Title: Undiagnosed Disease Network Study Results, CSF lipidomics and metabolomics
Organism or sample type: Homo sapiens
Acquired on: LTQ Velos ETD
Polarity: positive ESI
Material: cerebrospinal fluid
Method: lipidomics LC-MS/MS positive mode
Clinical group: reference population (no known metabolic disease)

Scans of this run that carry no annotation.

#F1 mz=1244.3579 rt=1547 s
above 50% of base peak at m/z 1226.048.
4-15% at m/z 1230.563,1227.266,1206.707,1193.092,1188.533,1016.699.

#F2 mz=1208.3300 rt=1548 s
above 50% of base peak at m/z 1191.241,432.068,431.060,430.065,357.063.
15-50% at m/z 1190.531,507.194,506.238,505.108,504.160,433.142,429.082,359.037,358.079,356.155,355.094,344.002,342.974,342.022,341.134,284.058,282.996,281.957,281.036.
4-15% at m/z 1175.141,503.189,433.994,327.042.

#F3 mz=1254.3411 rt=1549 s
above 50% of base peak at m/z 1036.817.
15-50% at m/z 1243.061,1239.311,1217.617,1214.909,1213.175,1211.542,1208.923,1207.940,1197.465,924.604,873.238,325.021.
4-15% at m/z 1236.496,1226.801,1218.377,1206.604,1204.631,1202.727,1194.702,977.056,818.764,790.666,654.534.
below 4% at m/z 1201.638,1033.252,536.453.

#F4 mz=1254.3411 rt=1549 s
above 50% of base peak at m/z 1235.683,1208.841,1164.931.
15-50% at m/z 1247.302,1237.025,1218.813,1214.812,1213.428,1210.199,1207.048,1204.879,1196.723,1194.581,1193.855,1166.863,1124.140,807.538,734.550,569.370,431.286,328.841.
4-15% at m/z 1212.686,1208.110,1195.948,1192.613,1057.897,800.863.

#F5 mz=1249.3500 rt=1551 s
above 50% of base peak at m/z 1231.023,1209.866,1191.323.
15-50% at m/z 1237.546,1232.161,1226.002,1223.870,1213.880,1212.893,1199.623,1195.097,1190.096,1160.970,1160.102,1150.198,1127.293,1017.661,999.493,994.949,881.052,684.593,608.282,470.335,281.100.
4-15% at m/z 1200.496,1192.017,1055.614,356.193.

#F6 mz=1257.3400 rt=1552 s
above 50% of base peak at m/z 1239.509,1222.287,1213.524,1208.879,1206.965,1199.143,1197.828,1038.784.
15-50% at m/z 1216.628,1210.627,1207.924,1205.825,1203.684,1197.196,1029.221,986.624,956.664,754.443,262.298.
4-15% at m/z 1232.256,1229.326,1209.985,1179.631,1166.857,1033.599,1010.902,1001.708,907.433.

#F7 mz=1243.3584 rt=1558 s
above 50% of base peak at m/z 1226.933,1225.955.
15-50% at m/z 1212.901,1207.629,1186.836.
4-15% at m/z 1219.541,1217.473,1213.671,1209.754,1208.907,1197.895,1112.730,1042.046,1030.720.
below 4% at m/z 1210.674,1205.134,1203.722,1199.896,1192.624,1188.903,1183.833,1118.807,1110.918,1099.719,1059.725,928.578,781.483,668.538.

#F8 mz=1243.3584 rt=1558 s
above 50% of base peak at m/z 1225.903,1224.950.
4-15% at m/z 1209.949,1206.799,1198.023,1186.010,1184.540,1183.472,1125.236,1112.441,1111.094.
below 4% at m/z 1235.377,1233.800,1226.618,1212.925,1210.744,1207.935,1199.932,1179.958,1107.792,1053.098,928.625,895.856,875.701,840.559,839.843,732.609,522.368.

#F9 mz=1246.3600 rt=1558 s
above 50% of base peak at m/z 1228.009.
15-50% at m/z 1229.104,1210.162.
4-15% at m/z 1230.836,1226.402,1225.702,1222.620,1209.353,1208.228,1202.059,1201.283,1188.473,1164.284,1155.354,1151.185,1103.459,1018.951,1006.607,979.761,962.180,920.686,828.935,814.438,785.587,765.336,723.509,469.399,355.015.

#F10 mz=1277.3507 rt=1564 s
above 50% of base peak at m/z 355.070,341.017,281.051,221.084.
15-50% at m/z 415.036,400.984,359.029,342.018,299.061,285.009,282.052,266.999,239.095,225.043,222.084,207.032,149.045,147.066.
4-15% at m/z 416.034,360.029,356.071,344.980,327.966,326.968,300.061,286.007,226.044,209.012.

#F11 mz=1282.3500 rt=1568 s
above 50% of base peak at m/z 432.117,431.069,357.054,356.069,355.093.
15-50% at m/z 1265.139,507.115,506.073,505.122,504.140,503.120,434.058,433.062,430.054,429.103,359.117,358.010,344.042,342.998,342.152,341.085,283.053,282.100,281.067.
4-15% at m/z 1249.149,417.024,345.123,329.008.

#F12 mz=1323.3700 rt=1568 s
above 50% of base peak at m/z 1301.962,1279.011,1268.011,1265.013.
15-50% at m/z 1321.341,1292.584,1281.273,1276.859,1275.771,1266.806,953.771.
4-15% at m/z 1305.199,1269.262,1261.663.

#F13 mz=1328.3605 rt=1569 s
above 50% of base peak at m/z 1310.372,1298.648,1293.879,1283.965,1276.806,1275.443,1272.282,1268.379,1267.076,1236.688.
15-50% at m/z 1301.868,1299.930,1292.104,1283.023,1280.856,1278.288,1143.074,1088.055,1070.850,989.692,966.518,882.505,716.989,597.930.
4-15% at m/z 1209.668.

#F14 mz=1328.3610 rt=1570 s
above 50% of base peak at m/z 1311.051,1310.022,1284.544,1270.620,1265.089.
15-50% at m/z 1315.973,1312.458,1298.680,1296.645,1293.430,1278.535,1272.040,1269.145,1248.231,1210.639,1072.337,1043.389,959.468,895.724,679.617,577.719.
4-15% at m/z 1212.391,1195.968,1115.704,946.563,684.281,429.119,326.943.

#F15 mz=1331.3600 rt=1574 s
above 50% of base peak at m/z 1313.917,1312.815.
15-50% at m/z 1315.668,1295.356,1285.816,1280.773,1279.819,1277.106,1273.261,1271.800,984.084,849.580.
4-15% at m/z 1301.396,1298.899,1293.911,1293.140,1279.065,1275.213,1171.906,1124.339,1096.652,1078.463,1048.786,1011.359,875.459,831.764,820.823,709.150.

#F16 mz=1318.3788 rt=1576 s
above 50% of base peak at m/z 1269.711,1263.094.
15-50% at m/z 1308.312,1305.564,1301.166,1293.893,1292.580,1286.863,1283.815,1282.977,1270.741,1268.943,1265.503,1264.489,1261.131,1259.638,1257.646,1226.973,860.492,771.196,469.004.
4-15% at m/z 1309.731,1307.616,1280.653,1258.856,1190.460,1076.596,429.287.

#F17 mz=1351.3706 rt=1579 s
above 50% of base peak at m/z 355.070,341.017,281.051,225.043,221.084,149.045.
15-50% at m/z 415.036,400.985,359.028,356.070,343.016,342.018,326.965,299.061,285.009,282.051,266.999,239.095,222.085,207.032,147.066.
4-15% at m/z 360.030,357.069,344.976,324.986,283.048,226.043,223.081.

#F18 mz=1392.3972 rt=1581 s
above 50% of base peak at m/z 1375.942,1375.141,1356.744,1328.182.
15-50% at m/z 1378.930,1359.176,1347.630,1334.864,1332.808,1261.039,1044.008,947.216,728.629,355.000.
4-15% at m/z 1370.449,1344.350,1340.648,1303.759,1276.640,954.663,551.685.

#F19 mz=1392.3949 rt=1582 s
above 50% of base peak at m/z 1374.820,1374.039,1345.251.
15-50% at m/z 1382.226,1325.235,1323.233,1236.093,1024.399.
4-15% at m/z 1332.562.

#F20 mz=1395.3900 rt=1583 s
above 50% of base peak at m/z 1385.978,1341.444,1338.469,1164.291,1025.305.
15-50% at m/z 1345.104,1143.945,506.352.
4-15% at m/z 1359.062,951.360,325.155.

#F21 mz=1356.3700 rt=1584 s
above 50% of base peak at m/z 1356.363.
4-15% at m/z 505.186,432.147,431.065,430.090,429.087,358.084,357.048,356.043,355.062.
below 4% at m/z 1339.365,1323.160,507.213,506.183,504.140,503.063,434.084,433.193,359.142,344.077,343.063,342.096,341.036,329.044,328.066,327.042,283.072,281.083.

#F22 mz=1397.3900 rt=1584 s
above 50% of base peak at m/z 1379.844,1344.545,1332.646.
15-50% at m/z 1387.310,1359.548,1356.571,1350.843,1343.807,1220.961,1144.853,816.447.

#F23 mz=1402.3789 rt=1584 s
above 50% of base peak at m/z 1386.097,1384.890,1340.358,432.029.
15-50% at m/z 1394.257,1386.709,1374.092,1369.476,1363.503,1354.215,1344.380,1335.560,1202.224,1105.941,1082.378,1074.362,500.160,346.008.
4-15% at m/z 1349.463,1341.804.

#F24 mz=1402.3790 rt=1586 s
above 50% of base peak at m/z 1383.839,1370.671,1360.810,1349.281,1342.164,707.605.
15-50% at m/z 1391.122,1384.553,1379.316,1368.733,1360.103,1358.043,1353.394,1344.200,1316.963,1312.721,1094.749,973.407,957.160,923.982,878.653.
4-15% at m/z 1364.422,1350.813,981.065,616.199.

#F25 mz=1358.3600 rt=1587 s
above 50% of base peak at m/z 505.120,433.077,432.151,431.151,430.113,357.098,355.076.
15-50% at m/z 1341.143,508.168,507.205,506.140,434.137,428.982,359.089,358.074,356.162,344.077,343.102.

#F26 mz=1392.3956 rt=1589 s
above 50% of base peak at m/z 1376.048,1373.442,1355.658,1329.125,1327.981,653.518.
15-50% at m/z 1364.965,1067.768.

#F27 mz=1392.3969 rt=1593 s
above 50% of base peak at m/z 1375.965,1374.788,1333.414,1332.525.
15-50% at m/z 1379.303,1378.636,1376.604,1356.644,1350.679,1340.061,1339.083,1331.347,1319.651,1262.173,941.913,687.398,597.766.
4-15% at m/z 1384.208,1380.395,1377.220,1337.493,1336.425,1274.806,1166.131,699.438,369.327.

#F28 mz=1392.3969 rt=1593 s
above 50% of base peak at m/z 1375.066.
15-50% at m/z 1382.255,1374.058,1361.972,1358.251,1356.870,1341.228,1338.487,1329.108,1291.283,1043.967,761.348.
4-15% at m/z 1385.228,1372.844,1371.035,1369.496,1364.341,1349.939,1331.110,1326.627,1324.861,1315.531,1297.398,1168.285,1088.355,1067.763,1024.277,861.765.

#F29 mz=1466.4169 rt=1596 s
above 50% of base peak at m/z 1452.896,1450.152,1449.196,1432.058,1407.361.
15-50% at m/z 1451.019,1447.885,1436.894,1431.104,1428.656,1422.473,1421.325,1417.968,1413.598,1409.073,1408.297,1393.849,1097.220,1025.535,1023.188,869.782,712.623.
4-15% at m/z 1410.276,1405.793,1384.047,1196.332,1046.997,651.049.

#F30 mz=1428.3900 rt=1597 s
above 50% of base peak at m/z 505.105,431.100,430.077,429.088,356.102,355.062,341.027.
15-50% at m/z 506.160,504.113,503.165,432.143,357.052,343.005,342.048,326.957,324.969.
4-15% at m/z 1411.431,1410.507,1409.324,1394.559,1393.663,578.187,433.147,415.140,359.080,358.035,327.966,326.005.

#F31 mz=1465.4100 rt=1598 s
above 50% of base peak at m/z 1465.403.
15-50% at m/z 1448.307,1446.042,1444.733,1416.065,1413.392,1409.660,1388.338,1277.171.
4-15% at m/z 1427.736,1404.344,1391.897,1207.301,1156.055.

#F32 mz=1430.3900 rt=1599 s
above 50% of base peak at m/z 281.053,221.086,149.045.
15-50% at m/z 1204.702,1028.622,817.858,627.956,614.039,530.872,509.685,359.274,277.340,222.180,164.816,113.052,104.942.

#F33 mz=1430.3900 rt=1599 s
above 50% of base peak at m/z 431.168.
15-50% at m/z 506.120,505.206,504.176,503.039,433.135,432.104,430.137,429.075,358.128,357.156,356.088,355.114,344.128,343.119,342.091,341.032.
4-15% at m/z 1413.261,1396.976,1174.462,581.437,507.220,415.063,359.081,345.143,329.051,326.973,325.059.

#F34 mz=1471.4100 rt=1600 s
above 50% of base peak at m/z 1426.159,1424.981,1417.387,1306.311,1202.168,1067.151.
15-50% at m/z 1454.197,1452.410,1432.866,1421.057,1408.308,1402.882,1261.135,1137.819,953.391,429.869.

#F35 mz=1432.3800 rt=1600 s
above 50% of base peak at m/z 505.047,433.126,432.019,431.106,430.192,429.075,357.074.
15-50% at m/z 508.217,507.080,506.112,504.118,359.126,358.053,356.049,355.020,343.006,342.047,340.948.

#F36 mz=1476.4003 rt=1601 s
above 50% of base peak at m/z 1459.913,1458.395,1450.983,1418.459,1085.161.
15-50% at m/z 1459.194,1447.962,1422.901,1422.068,1386.817,1358.003,1222.737,1195.006,1123.360,897.529,627.442.
4-15% at m/z 1445.172,1415.642,1414.961,1111.196.

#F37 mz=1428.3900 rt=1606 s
above 50% of base peak at m/z 431.125,430.105,429.057,356.090,355.014,340.996.
15-50% at m/z 1411.263,506.151,505.131,504.157,503.130,432.140,358.112,357.092,343.092,341.964,327.041.
4-15% at m/z 1410.104,1395.380,1390.975,579.356,577.150,433.088,415.045,359.913,327.883,325.862,325.030.

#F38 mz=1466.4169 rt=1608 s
above 50% of base peak at m/z 1464.905,1450.170.
15-50% at m/z 1453.528,1448.757,1447.863,1430.281,1421.275,1418.718,1408.535,1406.030,1400.603,1359.944,1336.319,1327.664,1299.053,669.742.
4-15% at m/z 1446.954,1417.194,1411.471,1376.849,1342.786,1339.522,1211.926,1160.959,1149.335,1146.965,780.404,501.432.

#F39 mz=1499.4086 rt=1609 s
above 50% of base peak at m/z 341.017,281.051,225.043,221.084,149.045.
15-50% at m/z 400.984,359.029,355.069,342.018,326.965,299.062,285.009,282.052,266.999,239.094,207.032,147.066.
4-15% at m/z 415.036,356.070,344.977,343.016,324.986,300.061,283.049,265.020,226.043,222.085,209.011.

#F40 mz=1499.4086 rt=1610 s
above 50% of base peak at m/z 341.017,281.051,221.084,149.045.
15-50% at m/z 415.036,400.983,359.029,356.071,355.070,344.977,342.017,326.966,299.062,285.009,282.051,266.999,239.095,225.043,207.032,147.065.
4-15% at m/z 429.087,401.986,324.986,300.062,267.998,265.020,222.086,209.011.

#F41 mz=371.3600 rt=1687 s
above 50% of base peak at m/z 371.358.
below 4% at m/z 289.278,275.261,261.248,260.245,259.231,258.230,248.246,245.216,244.213,217.186,216.183,204.182,190.166,176.151,164.152,163.140,162.135,161.132,150.136,149.132,148.120,147.117,136.120,135.116,109.101,96.089,95.085.

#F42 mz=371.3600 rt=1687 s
above 50% of base peak at m/z 355.150,289.257,288.329,260.245,259.208,258.238,245.201,244.193,234.216,216.228,204.190,190.173,162.125,148.142,135.147.
15-50% at m/z 275.214,274.284,243.199,235.238,220.227,205.189,203.203,176.154,163.189,161.202,149.127,147.152,136.080.

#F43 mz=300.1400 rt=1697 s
above 50% of base peak at m/z 283.344,282.220,244.947.
15-50% at m/z 259.042,240.209,222.223,195.072,183.097,159.183,151.074.
4-15% at m/z 256.046,237.092,230.279,211.126,170.880,166.109,137.172,135.012,132.950.

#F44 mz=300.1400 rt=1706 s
above 50% of base peak at m/z 283.265,282.257.
15-50% at m/z 298.027,231.189,200.124,163.101,149.089.
4-15% at m/z 264.257,262.108,259.112,257.247,245.253,240.267,212.102,207.180,170.036,166.131,129.084.

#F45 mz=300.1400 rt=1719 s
above 50% of base peak at m/z 283.261,245.060.
15-50% at m/z 240.136,200.111.
4-15% at m/z 266.270,239.246,231.935,228.891,223.174,209.988,162.967,126.009,94.099.

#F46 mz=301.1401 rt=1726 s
above 50% of base peak at m/z 301.145.
below 4% at m/z 301.200,301.075,301.060,300.995.

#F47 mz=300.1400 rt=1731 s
above 50% of base peak at m/z 283.198,282.273,254.283,240.113.
15-50% at m/z 264.228,261.963,242.851,236.129,175.096,133.142.
4-15% at m/z 266.063,241.268,188.087.

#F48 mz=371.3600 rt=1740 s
above 50% of base peak at m/z 274.246,260.235,258.203,244.194.
15-50% at m/z 289.247,288.267,261.242,259.218,245.206,243.198,234.220,230.169,217.184,216.180,206.162,204.133,203.166,190.128,189.118,176.110,163.103,162.106,161.124,149.113,148.107,147.111,136.085,135.098.

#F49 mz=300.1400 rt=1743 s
above 50% of base peak at m/z 283.261,282.253,230.188,229.274.
15-50% at m/z 258.190,243.126,241.165,240.221,215.216,201.208,167.863,161.102,149.968,147.192,123.087.
4-15% at m/z 245.784,239.208,191.223,175.172,173.120,164.045,162.186,160.094,133.087,86.094.

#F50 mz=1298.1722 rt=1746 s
above 50% of base peak at m/z 1279.967.
15-50% at m/z 1281.956,1280.918,1263.912.
4-15% at m/z 1294.613,1289.603,1283.019,1269.921,1269.167,1267.825,1265.219,1261.037,1254.109,1253.094,1251.921,1250.084,1239.057,1235.306,1208.740,1182.885,1182.120,1167.465,1060.207,1046.833,1044.881,930.221,869.680,637.770.

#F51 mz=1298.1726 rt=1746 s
above 50% of base peak at m/z 1280.922,1279.953,888.511.
15-50% at m/z 1175.144,960.934,545.863,488.748,470.961,325.898,272.903,257.861,168.876,164.874,122.844.
